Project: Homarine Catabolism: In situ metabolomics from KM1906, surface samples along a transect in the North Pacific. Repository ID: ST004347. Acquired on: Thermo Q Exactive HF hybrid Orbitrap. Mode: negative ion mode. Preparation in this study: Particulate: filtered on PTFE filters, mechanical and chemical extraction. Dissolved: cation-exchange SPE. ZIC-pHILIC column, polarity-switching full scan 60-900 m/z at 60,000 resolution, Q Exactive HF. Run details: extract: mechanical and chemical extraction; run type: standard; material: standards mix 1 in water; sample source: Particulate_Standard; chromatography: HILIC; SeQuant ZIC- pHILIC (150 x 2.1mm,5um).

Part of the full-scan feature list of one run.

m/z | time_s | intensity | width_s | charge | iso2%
96.976 | 269 | 5.0e5 | 4 | - | -
61.987 | 270 | 4.2e6 | 8 | - | -
87.044 | 274 | 2.9e6 | 51 | 1 | -
116.927 | 278 | 6.8e5 | 18 | - | -
96.976 | 278 | 5.0e5 | 10 | - | -
137.939 | 280 | 8.5e5 | 28 | 1 | -
134.046 | 284 | 9.1e6 | 29 | - | -
95.979 | 284 | 7.5e5 | 19 | - | -
106.040 | 285 | 1.6e6 | 4 | - | -
83.024 | 285 | 7.7e5 | 5 | - | -
96.976 | 288 | 5.2e5 | 11 | - | -
135.049 | 290 | 5.1e5 | 28 | - | -
164.071 | 292 | 2.4e6 | 36 | 1 | -
137.940 | 292 | 8.3e5 | 91 | - | -
61.987 | 295 | 3.2e6 | 4 | - | -
116.927 | 297 | 8.2e5 | 10 | - | -
61.987 | 301 | 3.1e6 | 5 | - | -
107.035 | 302 | 4.5e5 | 5 | - | -
106.040 | 303 | 2.5e6 | 5 | 1 | -
83.024 | 303 | 9.6e5 | 5 | - | -
109.040 | 303 | 3.9e5 | 6 | - | -
112.050 | 303 | 3.4e6 | 28 | - | -
61.987 | 306 | 3.1e6 | 6 | - | -
106.040 | 307 | 1.1e6 | 6 | - | -
61.987 | 313 | 3.1e6 | 6 | - | -
95.979 | 313 | 8.1e5 | 42 | - | -
116.927 | 318 | 7.9e5 | 11 | - | -
96.976 | 320 | 5.1e5 | 23 | - | -
73.028 | 323 | 5.0e5 | 42 | - | -
116.927 | 323 | 7.6e5 | 5 | - | -
96.976 | 328 | 5.5e5 | 11 | - | -
61.987 | 329 | 3.2e6 | 16 | - | -
116.927 | 330 | 8.1e5 | 21 | - | -
73.028 | 334 | 7.1e5 | 15 | - | -
83.024 | 337 | 9.4e5 | 5 | - | -
106.040 | 338 | 1.4e6 | 6 | 1 | -
109.040 | 338 | 4.1e5 | 5 | - | -
96.976 | 340 | 5.1e5 | 7 | - | -
61.987 | 345 | 3.1e6 | 16 | - | -
73.028 | 345 | 7.0e5 | 8 | - | -
95.979 | 345 | 7.5e5 | 5 | - | -
96.976 | 345 | 5.3e5 | 9 | - | -
106.040 | 348 | 1.6e6 | 4 | - | -
107.035 | 348 | 3.9e5 | 4 | - | -
214.081 | 349 | 4.0e5 | 6 | - | -
87.044 | 350 | 4.5e5 | 13 | - | -
61.987 | 351 | 3.0e6 | 8 | - | -
61.987 | 357 | 2.9e6 | 5 | - | -
73.028 | 357 | 7.6e5 | 41 | - | -
106.040 | 359 | 2.2e6 | 5 | - | -
83.024 | 359 | 9.6e5 | 4 | - | -
107.035 | 359 | 5.2e5 | 5 | - | -
109.040 | 359 | 3.9e5 | 6 | - | -
96.976 | 362 | 5.2e5 | 13 | - | -
96.976 | 368 | 5.1e5 | 10 | - | -
61.987 | 369 | 2.9e6 | 12 | - | -
115.075 | 369 | 4.0e5 | 126 | - | -
116.927 | 370 | 7.3e5 | 48 | - | -
155.009 | 376 | 3.5e6 | 5 | - | -
87.044 | 376 | 4.7e5 | 27 | - | -
80.964 | 378 | 8.1e5 | 170 | - | -
96.976 | 378 | 5.0e5 | 11 | - | -
214.081 | 378 | 4.7e5 | 6 | - | -
106.040 | 379 | 2.3e6 | 6 | - | -
83.024 | 379 | 7.8e5 | 17 | - | -
107.035 | 379 | 5.3e5 | 6 | - | -
95.979 | 383 | 8.7e5 | 46 | - | -
214.080 | 386 | 4.9e5 | 108 | - | -
135.944 | 387 | 1.2e6 | 16 | - | -
96.976 | 389 | 5.3e5 | 6 | - | -
74.024 | 390 | 5.7e5 | 34 | - | -
128.034 | 390 | 4.4e5 | 4 | - | -
116.034 | 391 | 2.2e6 | 35 | - | -
109.040 | 393 | 4.8e5 | 6 | - | -
107.035 | 393 | 4.7e5 | 7 | - | -
328.975 | 394 | 5.7e5 | 36 | - | -
155.009 | 397 | 1.4e7 | 36 | - | -
111.019 | 397 | 8.6e6 | 36 | 1 | -
61.987 | 401 | 2.4e6 | 7 | - | -
130.086 | 401 | 2.2e6 | 53 | 1 | -
135.944 | 401 | 9.9e5 | 76 | - | -
95.979 | 402 | 9.1e5 | 16 | - | -
106.040 | 403 | 1.8e6 | 4 | - | -
109.040 | 403 | 3.8e5 | 4 | - | -
115.075 | 406 | 4.1e5 | 364 | - | -
214.081 | 407 | 4.5e5 | 16 | - | -
96.976 | 409 | 5.8e5 | 9 | - | -
61.987 | 413 | 2.6e6 | 9 | - | -
182.049 | 414 | 3.7e6 | 23 | - | -
244.050 | 414 | 1.0e6 | 25 | - | -
96.959 | 414 | 8.3e5 | 18 | - | -
106.040 | 415 | 2.1e6 | 5 | 1 | -
107.035 | 416 | 5.0e5 | 5 | - | -
122.975 | 417 | 1.4e6 | 24 | - | -
148.043 | 417 | 9.9e5 | 25 | 1 | 7
128.034 | 419 | 1.0e7 | 28 | 1 | -
95.951 | 419 | 1.0e6 | 23 | - | -
61.987 | 422 | 3.1e6 | 12 | - | -
96.976 | 423 | 6.2e5 | 13 | - | -
61.987 | 427 | 3.0e6 | 7 | - | -
116.927 | 427 | 8.7e5 | 14 | - | -
96.976 | 429 | 6.3e5 | 6 | - | -
146.045 | 436 | 4.5e6 | 40 | 1 | -
83.024 | 437 | 7.2e5 | 9 | - | -
116.927 | 438 | 9.5e5 | 12 | - | -
320.011 | 440 | 4.6e5 | 32 | 1 | -
61.987 | 442 | 3.1e6 | 15 | - | -
116.927 | 444 | 8.9e5 | 5 | - | -
96.976 | 450 | 6.5e5 | 21 | - | -
106.040 | 452 | 2.2e6 | 7 | 1 | -
83.024 | 452 | 8.6e5 | 8 | - | -
109.040 | 452 | 5.4e5 | 8 | - | -
61.987 | 453 | 3.2e6 | 14 | - | -
96.976 | 456 | 6.5e5 | 7 | - | -
107.035 | 460 | 7.3e5 | 6 | - | -
61.987 | 463 | 3.2e6 | 15 | - | -
96.976 | 464 | 6.6e5 | 9 | - | -
214.081 | 464 | 4.4e5 | 37 | - | -
235.953 | 467 | 3.9e5 | 146 | - | -
95.979 | 472 | 1.0e6 | 71 | - | -
154.946 | 479 | 2.2e6 | 66 | - | -
106.040 | 480 | 1.7e6 | 5 | - | -
83.024 | 480 | 7.3e5 | 4 | - | -
109.040 | 480 | 4.0e5 | 5 | - | -
116.070 | 484 | 5.5e5 | 5 | - | -
173.957 | 486 | 5.8e5 | 60 | - | -
116.071 | 490 | 1.0e6 | 16 | - | -
107.035 | 490 | 5.7e5 | 8 | - | -
102.055 | 491 | 4.0e5 | 27 | - | -
61.987 | 495 | 3.1e6 | 13 | - | -
310.902 | 495 | 4.7e5 | 47 | - | -
174.954 | 495 | 3.8e5 | 58 | - | -
96.976 | 497 | 7.1e5 | 11 | - | -
214.081 | 506 | 4.5e5 | 6 | - | -
83.024 | 508 | 6.3e5 | 10 | - | -
109.040 | 508 | 4.7e5 | 10 | - | -
210.931 | 510 | 1.3e6 | 20 | - | -
286.912 | 510 | 1.3e6 | 25 | - | -
315.096 | 510 | 4.1e5 | 19 | - | -
134.894 | 510 | 4.0e5 | 16 | - | -
208.934 | 511 | 3.1e6 | 20 | - | -
288.909 | 511 | 6.0e5 | 23 | - | -
293.114 | 515 | 7.4e6 | 17 | 1 | -
61.987 | 516 | 2.5e6 | 5 | - | -
106.040 | 516 | 1.6e6 | 4 | - | -
109.040 | 516 | 4.5e5 | 4 | - | -
128.071 | 521 | 9.1e5 | 18 | 1 | -
61.987 | 522 | 2.8e6 | 6 | - | -
96.976 | 526 | 7.1e5 | 10 | - | -
61.987 | 526 | 2.7e6 | 6 | - | -
180.066 | 526 | 2.6e6 | 16 | 1 | -
132.056 | 529 | 4.2e5 | 8 | - | -
106.040 | 534 | 2.3e6 | 4 | 1 | -
83.024 | 534 | 7.3e5 | 5 | - | -
109.040 | 534 | 6.7e5 | 4 | - | -
96.976 | 534 | 6.5e5 | 7 | - | -
107.035 | 534 | 5.1e5 | 5 | - | -
91.029 | 534 | 3.8e5 | 5 | - | -
61.987 | 539 | 2.9e6 | 12 | - | -
116.927 | 541 | 1.3e6 | 116 | - | -
114.055 | 542 | 6.7e5 | 17 | 1 | -
61.987 | 543 | 3.0e6 | 7 | - | -
187.108 | 545 | 6.6e6 | 18 | 1 | -
243.044 | 545 | 4.2e5 | 14 | - | -
181.061 | 545 | 4.0e5 | 14 | - | -
307.043 | 546 | 5.6e6 | 14 | 1 | 9
361.074 | 546 | 6.3e5 | 18 | 1 | -
164.038 | 546 | 2.0e6 | 18 | - | -
187.097 | 546 | 4.8e5 | 100 | 1 | -
338.004 | 547 | 8.0e5 | 18 | - | -
83.024 | 547 | 6.0e5 | 5 | - | -
109.040 | 547 | 5.2e5 | 5 | - | -
96.976 | 548 | 7.5e5 | 16 | - | -
194.905 | 552 | 1.3e6 | 303 | - | -
96.976 | 554 | 7.4e5 | 7 | - | -
106.040 | 556 | 2.2e6 | 5 | 1 | -
107.035 | 556 | 5.9e5 | 5 | - | -
83.024 | 556 | 5.1e5 | 7 | - | -
132.056 | 556 | 3.8e5 | 4 | - | -
61.987 | 557 | 2.6e6 | 11 | - | -
96.976 | 561 | 7.0e5 | 4 | - | -
308.995 | 562 | 5.5e5 | 19 | 1 | -
135.029 | 563 | 1.3e7 | 18 | 1 | -
386.972 | 565 | 4.1e5 | 18 | 1 | 13
96.976 | 566 | 7.4e5 | 7 | - | -
214.081 | 568 | 4.2e5 | 18 | - | -
96.976 | 570 | 6.7e5 | 9 | - | -
383.114 | 576 | 4.2e6 | 19 | 1 | 5
106.040 | 577 | 1.7e6 | 7 | - | -
96.976 | 580 | 6.8e5 | 4 | - | -
61.987 | 583 | 2.9e6 | 24 | - | -
96.976 | 587 | 6.7e5 | 7 | - | -
107.035 | 591 | 8.6e5 | 4 | - | -
83.024 | 591 | 8.4e5 | 4 | - | -
109.040 | 591 | 8.0e5 | 4 | - | -
292.016 | 591 | 5.7e5 | 18 | 1 | -
145.051 | 591 | 5.0e5 | 4 | - | -
61.987 | 592 | 2.9e6 | 4 | - | -
118.050 | 593 | 1.7e6 | 18 | 1 | -
157.036 | 593 | 1.4e6 | 22 | - | -
96.976 | 593 | 6.6e5 | 11 | - | -
106.040 | 598 | 2.8e6 | 4 | - | -
107.035 | 598 | 7.9e5 | 4 | - | -
91.029 | 598 | 4.6e5 | 3 | - | -
132.056 | 598 | 4.5e5 | 4 | - | -
61.987 | 599 | 2.9e6 | 5 | - | -
96.976 | 603 | 7.2e5 | 8 | - | -
61.987 | 604 | 2.8e6 | 6 | - | -
61.987 | 610 | 2.6e6 | 5 | - | -
96.976 | 611 | 7.8e5 | 10 | - | -
250.093 | 613 | 4.8e5 | 18 | - | -
106.040 | 616 | 1.9e6 | 6 | - | -
109.040 | 616 | 5.6e5 | 6 | - | -
107.035 | 616 | 5.4e5 | 6 | - | -
83.024 | 616 | 4.7e5 | 6 | - | -
132.056 | 616 | 3.8e5 | 6 | - | -
89.023 | 617 | 5.0e5 | 17 | - | -
96.976 | 619 | 7.1e5 | 5 | - | -
214.081 | 619 | 4.4e5 | 7 | - | -
106.040 | 622 | 2.5e6 | 4 | - | -
83.024 | 622 | 7.0e5 | 5 | - | -
107.035 | 622 | 6.1e5 | 10 | - | -
109.040 | 622 | 6.1e5 | 3 | - | -
132.056 | 623 | 4.0e5 | 9 | - | -
96.976 | 625 | 7.6e5 | 4 | - | -
214.080 | 625 | 5.5e5 | 275 | - | -
240.049 | 625 | 5.3e5 | 20 | - | -
210.059 | 625 | 4.7e5 | 19 | - | -
61.987 | 626 | 2.7e6 | 16 | - | -
95.979 | 626 | 1.1e6 | 150 | - | -
80.964 | 626 | 7.6e5 | 263 | - | -
96.976 | 628 | 7.4e5 | 4 | - | -
195.050 | 629 | 1.2e6 | 111 | 1 | -
61.987 | 631 | 2.8e6 | 8 | - | -
310.102 | 631 | 5.3e5 | 18 | 1 | -
118.050 | 632 | 1.9e6 | 25 | - | -
218.067 | 632 | 8.6e5 | 19 | - | -
117.018 | 632 | 7.7e5 | 19 | - | -
288.120 | 633 | 6.0e6 | 18 | 1 | 2
106.040 | 633 | 3.2e6 | 4 | 1 | -
107.035 | 633 | 1.0e6 | 4 | - | -
83.024 | 633 | 8.5e5 | 4 | - | -
132.056 | 633 | 6.5e5 | 4 | - | -
145.051 | 633 | 4.6e5 | 5 | - | -
65.013 | 633 | 3.9e5 | 5 | - | -
96.976 | 634 | 7.5e5 | 5 | - | -
214.081 | 635 | 4.9e5 | 13 | 1 | -
106.040 | 638 | 2.6e6 | 4 | 1 | -
116.927 | 638 | 1.1e6 | 13 | - | -
107.035 | 638 | 8.3e5 | 5 | - | -
96.976 | 638 | 7.4e5 | 8 | - | -
109.040 | 638 | 6.3e5 | 4 | - | -
83.024 | 638 | 5.1e5 | 4 | - | -
165.018 | 638 | 4.9e5 | 56 | 1 | -
132.056 | 638 | 4.7e5 | 5 | - | -
61.987 | 640 | 2.8e6 | 9 | - | -
135.944 | 642 | 9.6e5 | 38 | - | -
130.050 | 644 | 1.6e6 | 19 | - | -
93.033 | 644 | 8.2e5 | 12 | - | -
116.927 | 645 | 1.1e6 | 12 | - | -
96.976 | 646 | 8.2e5 | 15 | - | -
214.081 | 646 | 4.5e5 | 5 | - | -
173.045 | 649 | 4.2e6 | 22 | 1 | 1
61.987 | 649 | 2.8e6 | 9 | - | -
94.989 | 650 | 1.1e6 | 27 | - | -
347.011 | 650 | 8.6e5 | 22 | 1 | -
137.023 | 650 | 4.1e5 | 9 | - | -
131.045 | 651 | 1.5e6 | 28 | 1 | -
135.944 | 651 | 1.2e6 | 11 | - | -
145.061 | 655 | 2.4e6 | 23 | - | -
118.050 | 655 | 1.3e6 | 16 | - | -
61.987 | 656 | 2.5e6 | 17 | - | -
319.027 | 656 | 4.3e5 | 23 | 1 | -
248.973 | 657 | 6.4e6 | 929 | - | -
116.927 | 657 | 9.2e5 | 16 | - | -
98.006 | 658 | 4.1e5 | 16 | - | -
106.040 | 659 | 2.2e6 | 4 | - | -
107.035 | 659 | 7.6e5 | 4 | - | -
83.024 | 659 | 6.9e5 | 4 | - | -
135.944 | 662 | 1.3e6 | 13 | - | -
96.976 | 662 | 6.7e5 | 8 | - | -
88.039 | 662 | 6.5e5 | 15 | - | -
125.017 | 663 | 1.0e6 | 11 | - | -
154.061 | 664 | 1.4e6 | 31 | - | -
122.024 | 664 | 5.3e5 | 8 | - | -
256.095 | 664 | 3.8e5 | 13 | - | -
171.006 | 665 | 1.2e6 | 14 | - | -
318.096 | 667 | 1.2e6 | 14 | 1 | -
245.086 | 667 | 5.0e5 | 26 | 1 | -
96.968 | 668 | 6.2e5 | 27 | - | -
96.976 | 669 | 6.6e5 | 11 | - | -
122.024 | 671 | 6.4e5 | 7 | - | -
106.040 | 672 | 2.7e6 | 6 | 1 | -
116.927 | 672 | 8.4e5 | 7 | - | -
83.024 | 672 | 8.2e5 | 4 | - | -
107.035 | 672 | 7.9e5 | 4 | - | -
109.040 | 672 | 7.4e5 | 7 | - | -
132.056 | 672 | 5.0e5 | 9 | - | -
145.051 | 672 | 4.8e5 | 4 | - | -
91.029 | 672 | 4.3e5 | 4 | - | -
104.034 | 674 | 8.5e5 | 17 | - | -
353.060 | 679 | 2.5e6 | 29 | 1 | -
122.024 | 679 | 8.6e5 | 16 | 1 | -
214.081 | 679 | 4.5e5 | 5 | - | -
104.034 | 680 | 9.8e5 | 12 | - | -
214.080 | 681 | 5.0e5 | 46 | - | -
135.944 | 682 | 1.7e6 | 21 | - | -
61.987 | 683 | 2.6e6 | 16 | - | -
144.066 | 683 | 7.8e5 | 17 | - | -
170.045 | 683 | 4.4e5 | 19 | - | -
188.056 | 684 | 2.1e7 | 18 | 1 | 1
128.034 | 685 | 1.4e6 | 19 | 1 | -
96.976 | 686 | 7.7e5 | 9 | - | -
102.055 | 687 | 4.7e5 | 12 | - | -
107.035 | 690 | 6.4e5 | 5 | - | -
214.080 | 690 | 4.5e5 | 238 | - | -
306.077 | 691 | 2.2e6 | 15 | 1 | 6
106.040 | 691 | 1.7e6 | 5 | - | -
135.944 | 692 | 1.7e6 | 5 | 1 | -
102.055 | 695 | 6.7e5 | 14 | - | -
135.944 | 697 | 1.7e6 | 8 | - | -
146.045 | 698 | 3.6e6 | 18 | 1 | -
341.109 | 699 | 4.6e6 | 15 | 1 | 3
61.987 | 700 | 2.6e6 | 17 | - | -
137.939 | 700 | 7.1e5 | 116 | - | -
363.091 | 701 | 4.0e5 | 14 | - | -
166.028 | 702 | 4.3e6 | 15 | 1 | -
106.040 | 703 | 1.7e6 | 11 | - | -
109.040 | 703 | 6.6e5 | 4 | - | -
83.024 | 703 | 5.6e5 | 12 | - | -
135.944 | 704 | 1.7e6 | 19 | - | -
96.976 | 704 | 7.9e5 | 19 | - | -
124.006 | 704 | 4.2e5 | 14 | - | -
116.927 | 705 | 8.0e5 | 9 | - | -
267.048 | 711 | 1.1e6 | 23 | - | -
174.088 | 712 | 1.3e6 | 17 | 1 | -
131.081 | 713 | 1.5e6 | 17 | 1 | -
96.968 | 713 | 4.2e5 | 33 | - | -
132.029 | 714 | 5.3e6 | 19 | 1 | -
88.039 | 715 | 6.0e5 | 18 | - | -
156.029 | 718 | 4.5e6 | 14 | 1 | -
174.040 | 718 | 2.8e6 | 14 | 1 | -
112.039 | 718 | 8.3e5 | 14 | - | -
348.006 | 718 | 5.8e5 | 13 | 1 | -
98.024 | 718 | 4.2e5 | 16 | - | -
135.944 | 722 | 1.4e6 | 5 | - | -
239.016 | 722 | 6.6e5 | 17 | - | -
116.927 | 724 | 7.4e5 | 5 | - | -
147.029 | 726 | 7.8e5 | 55 | - | -
116.927 | 727 | 7.5e5 | 27 | - | -
135.944 | 728 | 1.5e6 | 15 | - | -
155.946 | 728 | 4.3e5 | 81 | - | -
94.979 | 729 | 2.2e7 | 1316 | - | -
106.040 | 729 | 2.0e6 | 11 | - | -
96.976 | 729 | 7.9e5 | 12 | - | -
107.035 | 729 | 7.1e5 | 7 | - | -
132.056 | 729 | 4.9e5 | 8 | - | -
83.024 | 729 | 4.4e5 | 13 | - | -
109.040 | 729 | 4.3e5 | 17 | - | -
62.996 | 730 | 6.3e6 | 1316 | - | -
154.946 | 730 | 3.8e6 | 258 | - | -
271.105 | 730 | 4.1e5 | 15 | 1 | -
173.957 | 731 | 1.0e6 | 152 | - | -
174.954 | 731 | 7.7e5 | 139 | - | -
134.046 | 735 | 1.1e6 | 14 | 1 | -
117.018 | 735 | 2.3e6 | 15 | - | -
145.013 | 742 | 7.0e6 | 15 | 1 | 1
61.987 | 742 | 2.4e6 | 27 | - | -
101.023 | 742 | 2.2e6 | 15 | 1 | -
310.902 | 747 | 7.6e5 | 108 | - | -
96.976 | 750 | 7.2e5 | 6 | - | -
106.040 | 751 | 1.9e6 | 6 | - | -
107.035 | 751 | 6.3e5 | 8 | - | -
83.024 | 751 | 5.8e5 | 8 | - | -
61.987 | 752 | 2.6e6 | 9 | - | -
232.924 | 752 | 2.1e6 | 138 | - | -
103.002 | 752 | 5.0e5 | 45 | - | -
172.957 | 753 | 9.4e6 | 261 | - | -
292.891 | 754 | 5.9e5 | 53 | - | -
162.959 | 754 | 4.0e5 | 107 | - | -
116.927 | 755 | 6.6e5 | 41 | - | -
61.987 | 757 | 2.7e6 | 9 | - | -
106.040 | 759 | 2.4e6 | 4 | 1 | -
109.040 | 759 | 6.9e5 | 12 | - | -
194.939 | 759 | 5.4e5 | 98 | - | -
96.976 | 761 | 6.9e5 | 10 | - | -
71.013 | 766 | 4.8e5 | 17 | - | -
115.002 | 767 | 2.2e6 | 17 | 1 | -
133.013 | 769 | 2.1e7 | 18 | - | -
134.017 | 772 | 8.8e5 | 16 | - | -
96.976 | 773 | 7.2e5 | 8 | - | -
236.988 | 773 | 3.9e5 | 17 | - | -
259.022 | 775 | 1.4e6 | 15 | 1 | -
95.979 | 778 | 1.0e6 | 55 | - | -
96.968 | 779 | 1.1e6 | 22 | - | -
96.976 | 781 | 7.6e5 | 8 | - | -
106.040 | 788 | 2.0e6 | 16 | - | -
107.035 | 788 | 6.7e5 | 13 | - | -
61.987 | 793 | 2.7e6 | 21 | - | -
61.987 | 798 | 2.6e6 | 18 | - | -
